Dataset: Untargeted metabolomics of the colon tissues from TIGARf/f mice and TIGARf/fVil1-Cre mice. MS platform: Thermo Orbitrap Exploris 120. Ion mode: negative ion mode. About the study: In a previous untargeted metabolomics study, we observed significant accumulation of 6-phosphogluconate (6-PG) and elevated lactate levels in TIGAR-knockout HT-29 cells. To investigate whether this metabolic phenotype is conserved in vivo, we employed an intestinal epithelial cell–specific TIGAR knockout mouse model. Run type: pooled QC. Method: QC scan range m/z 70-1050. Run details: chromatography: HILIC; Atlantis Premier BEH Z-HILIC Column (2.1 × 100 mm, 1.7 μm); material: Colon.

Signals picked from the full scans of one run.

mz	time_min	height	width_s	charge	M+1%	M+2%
427.018	3.36	5.5e4	26	-	-	-
263.013	3.36	5.0e4	18	-	-	-
730.929	3.36	4.5e4	8	-	-	-
836.976	3.36	4.4e4	9	-	-	-
774.963	3.36	3.6e4	9	-	-	-
367.029	3.36	3.5e4	15	-	-	-
272.883	3.36	3.2e4	17	-	-	-
740.003	3.36	2.4e4	10	-	-	-
881.010	3.36	2.3e4	5	-	-	-
173.118	3.36	2.3e4	9	-	-	-
233.924	3.36	2.2e4	11	-	-	-
447.034	3.37	2.2e5	36	-	-	-
154.947	3.37	2.1e5	38	-	-	-
217.048	3.37	8.3e4	3	-	-	-
101.024	3.37	3.6e4	8	-	-	-
163.061	3.37	2.6e4	3	-	-	-
288.979	3.37	2.6e4	5	-	-	-
638.983	3.37	2.5e4	11	-	-	-
241.217	3.37	2.4e4	9	-	-	-
656.996	3.38	1.2e5	32	1	21	-
117.929	3.38	7.8e4	65	-	-	-
812.932	3.38	3.9e4	5	-	-	-
219.046	3.38	3.0e4	3	-	-	-
715.038	3.39	6.2e4	30	-	-	-
635.001	3.39	5.6e4	25	-	-	-
675.945	3.39	4.0e4	16	-	-	-
201.950	3.39	3.4e4	26	-	-	-
562.988	3.39	2.6e4	14	-	-	-
706.884	3.39	2.2e4	9	-	-	-
410.987	3.40	9.6e4	32	-	-	-
73.029	3.40	8.3e4	18	-	-	-
632.952	3.40	6.8e4	32	-	-	-
821.002	3.40	6.0e4	22	-	-	-
449.033	3.40	3.7e4	16	-	-	-
209.046	3.40	3.2e4	37	-	-	-
310.972	3.40	3.2e4	15	-	-	-
790.938	3.40	3.2e4	8	-	-	-
190.986	3.40	2.7e4	8	-	-	-
903.006	3.40	2.6e4	22	-	-	-
442.992	3.40	2.5e4	6	-	-	-
75.009	3.40	9.9e4	12	-	-	-
365.956	3.40	6.4e4	10	-	-	-
114.934	3.40	3.4e4	13	-	-	-
542.962	3.40	3.4e4	37	-	-	-
390.000	3.41	1.5e5	37	-	-	-
492.990	3.41	7.6e4	26	-	-	-
550.949	3.41	4.0e4	9	-	-	-
228.969	3.41	2.9e4	39	-	-	-
776.961	3.41	2.3e4	4	-	-	-
118.927	3.41	2.3e4	8	-	-	-
636.009	3.42	9.1e4	22	-	-	-
291.007	3.42	4.7e4	25	-	-	-
552.998	3.42	3.4e4	13	-	-	-
367.953	3.42	2.5e4	9	-	-	-
591.025	3.42	2.4e4	17	-	-	-
307.998	3.43	1.6e5	38	-	-	-
738.999	3.43	1.1e5	27	-	-	-
282.976	3.43	7.1e4	25	-	-	-
714.955	3.43	6.6e4	28	-	-	-
796.959	3.43	4.2e4	16	-	-	-
224.023	3.43	4.1e4	9	-	-	-
183.139	3.43	2.6e4	19	-	-	-
823.976	3.43	2.5e4	2	-	-	-
91.030	3.43	2.3e4	7	-	-	-
239.060	3.43	2.3e4	7	-	-	-
511.996	3.43	2.3e4	4	-	-	-
225.994	3.44	1.7e5	37	-	-	-
741.974	3.44	3.5e4	19	-	-	-
896.986	3.44	3.4e4	23	-	-	-
157.971	3.44	2.4e4	4	-	-	-
733.902	3.44	2.3e4	7	-	-	-
159.015	3.44	2.2e4	7	-	-	-
472.003	3.44	1.2e5	34	-	-	-
213.013	3.44	6.1e4	3	-	-	-
141.010	3.44	4.8e4	6	-	-	-
210.038	3.44	4.5e4	2	-	-	-
611.964	3.44	4.5e4	23	-	-	-
556.981	3.44	4.2e4	2	-	-	-
642.092	3.44	3.6e4	9	-	-	-
606.941	3.44	3.0e4	25	-	-	-
90.010	3.44	2.8e4	9	-	-	-
326.111	3.44	2.7e4	19	-	-	-
608.991	3.45	7.7e4	34	-	-	-
364.978	3.45	5.9e4	23	-	-	-
141.011	3.45	3.5e4	2	-	-	-
610.988	3.45	3.0e4	24	-	-	-
772.914	3.45	2.7e4	5	-	-	-
468.946	3.45	2.4e4	9	-	-	-
121.944	3.46	1.7e5	65	-	-	-
444.984	3.46	9.4e4	18	-	-	-
283.953	3.46	6.1e4	17	-	-	-
143.916	3.46	4.3e4	8	-	-	-
446.982	3.46	3.7e4	19	-	-	-
692.960	3.46	3.7e4	12	1	52	-
690.911	3.46	3.5e4	12	-	-	-
320.971	3.46	3.1e4	9	-	-	-
280.978	3.47	1.7e5	36	-	-	-
362.981	3.47	1.6e5	34	-	-	-
118.970	3.47	1.4e5	33	-	-	-
198.975	3.47	8.1e4	36	-	-	-
422.990	3.47	5.2e4	4	-	-	-
584.946	3.47	4.3e4	2	-	-	-
422.937	3.47	2.9e4	2	-	-	-
200.973	3.47	2.9e4	14	-	-	-
338.937	3.48	1.1e5	1	-	-	-
256.934	3.48	8.0e4	2	-	-	-
502.943	3.48	5.6e4	2	-	-	-
258.984	3.48	5.1e4	1	-	-	-
340.934	3.48	4.9e4	2	-	-	-
258.931	3.48	4.6e4	2	-	-	-
259.909	3.48	3.2e4	3	-	-	-
504.941	3.48	2.7e4	3	-	-	-
138.890	3.50	2.1e5	2	-	-	-
154.869	3.50	1.8e5	4	-	-	-
171.831	3.50	1.6e5	4	-	-	-
157.863	3.50	1.6e5	4	-	-	-
159.042	3.50	2.2e5	3	-	-	-
458.651	3.50	2.2e5	3	-	-	-
440.680	3.50	2.1e5	3	-	-	-
806.402	3.50	1.9e5	1	-	-	-
133.027	3.51	2.0e5	4	-	-	-
126.031	3.51	2.0e5	48	-	-	-
110.926	3.51	1.8e5	3	-	-	-
286.772	3.51	1.7e5	3	-	-	-
620.546	3.51	1.6e5	3	-	-	-
324.762	3.51	1.6e5	3	-	-	-
170.833	3.51	1.5e5	4	-	-	-
506.627	3.51	1.5e5	2	-	-	-
227.074	3.51	1.3e5	2	-	-	-
156.866	3.51	9.7e4	4	-	-	-
144.032	3.52	2.2e5	4	-	-	-
257.819	3.52	2.2e5	3	-	-	-
112.923	3.52	2.1e5	5	-	-	-
241.001	3.52	2.1e5	2	-	-	-
221.842	3.52	2.1e5	4	-	-	-
174.840	3.52	2.0e5	3	-	-	-
814.390	3.52	1.9e5	3	-	-	-
109.016	3.52	1.8e5	4	-	-	-
634.523	3.52	1.8e5	3	-	-	-
462.644	3.52	1.7e5	3	-	-	-
179.956	3.52	1.6e5	4	-	-	-
180.855	3.52	1.6e5	2	-	-	-
618.550	3.52	1.5e5	3	-	-	-
330.754	3.52	1.5e5	3	-	-	-
99.926	3.52	1.4e5	4	-	-	-
145.865	3.52	1.1e5	3	-	-	-
520.603	3.52	2.2e5	3	-	-	-
516.609	3.52	2.2e5	3	-	-	-
808.399	3.52	2.1e5	3	-	-	-
564.585	3.52	1.8e5	3	-	-	-
826.371	3.52	1.7e5	2	-	-	-
796.421	3.52	1.7e5	2	-	-	-
316.890	3.52	1.3e5	4	-	-	-
606.900	3.52	1.2e5	4	-	-	-
202.074	3.53	2.0e5	2	-	-	-
446.670	3.53	2.0e5	3	-	-	-
522.600	3.53	1.8e5	3	-	-	-
794.422	3.53	1.8e5	3	-	-	-
798.416	3.53	1.6e5	2	-	-	-
101.061	3.54	1.5e5	5	-	-	-
158.939	3.55	1.7e5	13	-	-	-
258.931	3.55	6.5e4	1	-	-	-
314.893	3.55	6.4e4	2	-	-	-
340.934	3.55	5.2e4	2	-	-	-
258.984	3.55	3.8e4	9	-	-	-
75.009	3.56	9.4e4	3	-	-	-
198.975	3.56	8.0e4	9	-	-	-
338.937	3.56	6.9e4	3	-	-	-
420.940	3.56	5.0e4	1	-	-	-
690.911	3.56	3.9e4	9	-	-	-
340.987	3.56	3.8e4	9	-	-	-
502.944	3.56	3.5e4	7	-	-	-
587.920	3.56	2.7e4	5	-	-	-
343.036	3.56	2.7e4	9	-	-	-
204.026	3.56	2.6e4	25	-	-	-
438.966	3.56	2.6e4	9	-	-	-
362.981	3.57	1.5e5	9	-	-	-
444.984	3.57	1.1e5	9	-	-	-
114.056	3.57	8.9e4	57	-	-	-
102.056	3.57	6.1e4	6	-	-	-
364.978	3.57	5.9e4	9	-	-	-
282.976	3.57	5.7e4	9	-	-	-
529.962	3.57	4.6e4	9	-	-	-
286.003	3.57	3.5e4	6	-	-	-
446.982	3.57	3.5e4	9	-	-	-
608.908	3.57	3.2e4	6	-	-	-
200.973	3.57	3.2e4	2	-	-	-
465.985	3.57	3.0e4	7	-	-	-
484.978	3.57	3.0e4	8	-	-	-
197.155	3.57	2.8e4	11	-	-	-
692.908	3.57	2.6e4	7	-	-	-
422.937	3.57	2.3e4	3	-	-	-
283.029	3.58	2.2e5	10	-	-	-
280.978	3.58	1.7e5	10	-	-	-
141.010	3.58	3.8e4	3	-	-	-
774.963	3.58	3.6e4	8	-	-	-
320.971	3.58	3.6e4	9	-	-	-
708.935	3.58	3.6e4	8	-	-	-
790.938	3.58	3.5e4	7	-	-	-
566.923	3.58	2.9e4	9	-	-	-
692.960	3.58	2.6e4	8	-	-	-
717.005	3.59	5.1e4	8	-	-	-
422.990	3.59	4.9e4	9	-	-	-
550.949	3.59	4.4e4	9	-	-	-
524.995	3.59	3.7e4	9	-	-	-
532.011	3.59	2.8e4	8	-	-	-
526.988	3.59	9.4e4	9	-	-	-
552.035	3.59	4.4e4	8	-	-	-
542.962	3.59	4.2e4	5	-	-	-
142.051	3.59	4.1e4	18	-	-	-
285.026	3.59	3.9e4	10	-	-	-
468.945	3.59	3.1e4	8	-	-	-
693.966	3.59	2.4e4	7	-	-	-
624.881	3.59	2.4e4	7	-	-	-
306.077	3.59	2.4e4	10	-	-	-
856.966	3.59	2.3e4	6	-	-	-
118.970	3.60	1.3e5	11	-	-	-
608.991	3.60	8.0e4	9	1	32	33
236.971	3.60	7.7e4	29	-	-	-
529.038	3.60	6.8e4	9	1	35	-
381.008	3.60	6.0e4	28	-	-	-
450.009	3.60	5.1e4	9	-	-	-
545.014	3.60	4.8e4	9	-	-	-
577.968	3.60	3.4e4	8	-	-	-
666.951	3.60	3.0e4	9	-	-	-
269.212	3.60	2.9e4	28	-	-	-
367.028	3.60	2.5e4	8	-	-	-
738.999	3.61	1.2e5	9	1	18	-
472.003	3.61	9.6e4	9	-	-	-
672.971	3.61	9.0e4	9	-	-	-
714.955	3.61	7.1e4	9	-	-	-
821.002	3.61	6.1e4	8	-	-	-
648.927	3.61	5.3e4	9	-	-	-
392.975	3.61	5.0e4	9	-	-	-
718.010	3.61	3.6e4	8	-	-	-
424.987	3.61	3.0e4	6	-	-	-
662.945	3.61	2.5e4	5	-	-	-
627.938	3.61	2.5e4	9	-	-	-
114.949	3.61	2.5e4	10	-	-	-
402.974	3.61	2.2e4	9	-	-	-
656.997	3.62	1.2e5	8	-	-	-
463.011	3.62	8.1e4	10	-	-	-
306.027	3.62	7.5e4	10	-	-	-
635.002	3.62	5.6e4	8	-	-	-
627.017	3.62	5.0e4	9	-	-	-
730.929	3.62	4.8e4	9	-	-	-
223.037	3.62	4.7e4	14	-	-	-
447.959	3.62	4.5e4	9	-	-	-
141.024	3.62	4.0e4	6	-	-	-
690.994	3.62	3.6e4	8	-	-	-
201.950	3.62	3.5e4	9	-	-	-
651.983	3.62	3.4e4	9	-	-	-
250.145	3.62	3.4e4	12	-	-	-
358.946	3.62	2.9e4	5	-	-	-
373.010	3.62	2.9e4	9	-	-	-
136.026	3.62	2.8e4	23	-	-	-
881.011	3.62	2.7e4	4	-	-	-
554.006	3.63	8.4e4	9	-	-	-
754.975	3.63	7.1e4	9	-	-	-
659.971	3.63	4.9e4	8	-	-	-
284.030	3.63	4.1e4	10	-	-	-
368.006	3.63	3.8e4	9	-	-	-
474.978	3.63	3.1e4	8	-	-	-
307.028	3.63	2.8e4	6	-	-	-
481.983	3.63	2.7e4	8	-	-	-
480.984	3.63	2.6e4	9	-	-	-
90.010	3.63	2.5e4	10	-	-	-
638.984	3.63	2.5e4	8	-	-	-
110.025	3.63	2.4e4	5	-	-	-
610.958	3.63	2.4e4	8	-	-	-
732.929	3.63	2.4e4	9	-	-	-
896.985	3.63	2.3e4	8	-	-	-
447.034	3.63	1.7e5	9	1	24	-
633.035	3.63	1.6e5	9	1	23	-
574.993	3.63	1.0e5	9	-	-	-
184.010	3.63	9.9e4	30	-	-	-
632.952	3.63	8.0e4	9	-	-	-
796.958	3.63	4.9e4	8	-	-	-
80.917	3.63	3.0e4	10	-	-	-
757.947	3.63	3.0e4	8	-	-	-
228.969	3.63	2.6e4	8	-	-	-
299.006	3.64	9.4e4	27	-	-	-
345.015	3.64	7.9e4	10	-	-	-
148.970	3.64	6.8e4	10	-	-	-
715.038	3.64	5.1e4	8	-	-	-
741.974	3.64	4.5e4	7	-	-	-
204.000	3.64	4.3e4	10	-	-	-
799.008	3.64	4.3e4	8	-	-	-
635.926	3.64	4.0e4	8	-	-	-
651.901	3.64	3.6e4	8	-	-	-
812.933	3.64	3.3e4	9	-	-	-
903.004	3.64	3.2e4	6	-	-	-
716.952	3.64	2.9e4	8	-	-	-
626.933	3.64	2.8e4	7	-	-	-
400.998	3.64	2.5e4	9	-	-	-
878.961	3.64	2.3e4	5	-	-	-
307.998	3.65	1.3e5	9	-	-	-
650.978	3.65	4.0e4	9	-	-	-
147.963	3.65	3.9e4	9	-	-	-
219.978	3.65	3.3e4	10	-	-	-
658.000	3.65	3.1e4	8	-	-	-
552.998	3.65	3.0e4	8	-	-	-
772.914	3.65	3.0e4	8	-	-	-
634.950	3.65	2.9e4	8	-	-	-
591.025	3.65	2.7e4	7	-	-	-
225.994	3.66	1.4e5	10	-	-	-
365.956	3.66	7.2e4	9	-	-	-
611.965	3.66	4.4e4	8	-	-	-
449.033	3.66	3.8e4	4	-	-	-
717.929	3.66	3.1e4	8	-	-	-
310.972	3.66	2.7e4	9	-	-	-
556.981	3.66	2.7e4	7	-	-	-
276.943	3.66	2.6e4	9	-	-	-
650.924	3.66	2.5e4	9	-	-	-
101.981	3.66	2.4e4	10	-	-	-
365.031	3.66	1.4e5	10	1	26	-
492.990	3.66	7.3e4	8	-	-	-
636.009	3.66	6.4e4	9	-	-	-
732.980	3.66	5.2e4	9	-	-	-
303.233	3.66	4.6e4	28	-	-	-
673.974	3.66	2.6e4	6	-	-	-
509.021	3.67	6.8e4	9	-	-	-
836.977	3.67	4.4e4	8	-	-	-
611.040	3.67	4.2e4	9	-	-	-
528.985	3.67	3.6e4	9	-	-	-
528.954	3.67	2.8e4	6	-	-	-
78.919	3.67	2.8e4	10	-	-	-
553.923	3.67	2.5e4	8	-	-	-
733.903	3.67	2.3e4	9	-	-	-
390.000	3.68	1.4e5	9	-	-	-
410.987	3.68	1.1e5	9	-	-	-
117.929	3.68	6.7e4	10	-	-	-
211.883	3.68	4.3e4	10	-	-	-
413.961	3.68	3.4e4	6	-	-	-
593.942	3.68	3.1e4	8	-	-	-
606.916	3.68	2.5e4	4	-	-	-
157.971	3.68	2.3e4	6	-	-	-
283.953	3.69	6.4e4	9	-	-	-
427.018	3.69	5.9e4	8	-	-	-
236.953	3.69	3.0e4	10	-	-	-
146.958	3.69	2.9e4	7	-	-	-
238.969	3.69	2.4e4	11	-	-	-
649.009	3.70	8.0e4	9	-	-	-
590.967	3.70	5.8e4	9	-	-	-
328.984	3.70	4.5e4	9	-	-	-
624.965	3.70	4.0e4	9	-	-	-
485.003	3.70	1.0e5	3	-	-	-
567.006	3.70	8.2e4	10	1	25	-
688.945	3.70	7.3e4	2	-	-	-
770.948	3.70	5.1e4	2	-	-	-
664.901	3.70	3.9e4	2	-	-	-
569.980	3.70	3.8e4	9	-	-	-
508.964	3.70	3.6e4	5	-	-	-
487.977	3.70	3.3e4	3	-	-	-
460.958	3.70	3.2e4	3	-	-	-
442.992	3.70	3.0e4	2	-	-	-
691.919	3.70	2.9e4	2	-	-	-
606.941	3.71	6.6e4	2	-	-	-
405.974	3.71	5.6e4	2	-	-	-
524.939	3.71	5.1e4	2	-	-	-
263.012	3.71	4.7e4	4	-	-	-
426.961	3.71	4.3e4	3	-	-	-
378.955	3.71	3.9e4	2	-	-	-
125.900	3.71	3.2e4	4	-	-	-
558.936	3.71	3.1e4	2	-	-	-
344.958	3.71	2.8e4	4	-	-	-
156.944	3.71	2.5e4	11	-	-	-
287.052	3.72	1.7e5	2	-	-	-
278.986	3.72	7.3e4	10	-	-	-
622.915	3.72	6.4e4	2	-	-	-
135.921	3.72	6.0e4	4	-	-	-
360.989	3.72	5.7e4	2	-	-	-
442.935	3.72	5.1e4	2	-	-	-
155.947	3.72	4.3e4	3	-	-	-
164.938	3.72	3.0e4	2	-	-	-
458.966	3.72	3.0e4	2	-	-	-
135.971	3.72	2.5e4	5	-	-	-
630.819	3.73	4.4e4	5	-	-	-
556.886	3.74	1.1e5	6	-	-	-
376.906	3.74	5.7e4	6	-	-	-
478.983	3.74	5.3e4	8	-	-	-
728.798	3.74	5.1e4	5	-	-	-
836.841	3.74	4.6e4	4	-	-	-
558.885	3.74	3.5e4	6	-	-	-
892.805	3.74	2.8e4	5	-	-	-
75.009	3.74	1.7e5	9	-	-	-
132.946	3.74	1.5e5	6	-	-	-
294.960	3.74	1.1e5	5	-	-	-
253.145	3.74	8.0e4	4	-	-	-
183.005	3.74	7.8e4	58	-	-	-
948.793	3.74	7.6e4	3	-	-	-
574.859	3.74	7.6e4	4	-	-	-
187.109	3.74	7.5e4	3	-	-	-
253.217	3.74	5.4e4	29	-	-	-
808.806	3.74	4.7e4	4	-	-	-
191.984	3.74	4.6e4	3	-	-	-
508.884	3.74	4.4e4	2	-	-	-
908.781	3.74	4.1e4	4	-	-	-
410.905	3.74	4.1e4	4	-	-	-
840.754	3.74	3.8e4	3	-	-	-
